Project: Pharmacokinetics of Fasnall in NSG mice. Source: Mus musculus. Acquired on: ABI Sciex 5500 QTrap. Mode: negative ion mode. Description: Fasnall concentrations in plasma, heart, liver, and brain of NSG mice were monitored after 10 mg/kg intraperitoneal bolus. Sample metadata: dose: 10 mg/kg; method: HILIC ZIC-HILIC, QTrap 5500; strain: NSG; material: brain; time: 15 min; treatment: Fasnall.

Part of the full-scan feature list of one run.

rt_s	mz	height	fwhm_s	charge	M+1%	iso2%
57	253.217	9.1e2	8	-	-	-
70	78.960	3.5e2	6	-	-	-
79	93.035	1.3e3	10	-	-	-
81	255.230	1.6e6	17	-	-	-
81	253.217	2.5e5	14	-	-	-
81	269.249	5.3e4	17	-	-	-
84	227.202	5.8e4	17	-	-	-
87	143.108	6.0e4	13	-	-	-
87	78.960	4.7e2	19	-	-	-
147	143.108	1.7e4	18	-	-	-
147	78.960	7.0e2	12	-	-	-
153	227.202	1.8e3	22	-	-	-
155	78.960	8.2e2	12	-	-	-
157	73.030	6.2e4	14	-	-	-
159	88.052	1.8e4	22	-	-	-
183	87.009	1.3e7	16	-	-	-
183	71.014	3.0e5	12	-	-	-
193	44.998	1.3e6	122	-	-	-
197	59.015	8.8e4	75	-	-	-
199	59.014	7.1e5	75	-	-	-
203	78.960	2.3e2	16	-	-	-
221	147.045	1.8e5	12	-	-	-
239	62.033	3.5e6	75	-	-	-
265	408.011	1.1e3	13	-	-	-
269	78.960	4.5e4	4	-	-	-
271	78.960	4.9e4	4	-	-	-
281	78.960	3.9e3	4	-	-	-
287	78.960	1.1e3	9	-	-	-
291	408.011	9.2e2	13	-	-	-
304	120.012	3.0e4	6	-	-	-
321	408.011	1.4e4	7	-	-	-
323	78.960	2.1e4	10	-	-	-
325	78.960	2.4e4	10	-	-	-
328	120.012	4.6e4	5	-	-	-
332	78.960	6.6e3	7	-	-	-
342	120.012	1.5e4	7	-	-	-
354	78.960	2.9e3	8	-	-	-
356	272.900	1.4e5	14	-	-	-
356	78.960	3.0e3	10	-	-	-
360	73.033	2.4e4	14	-	-	-
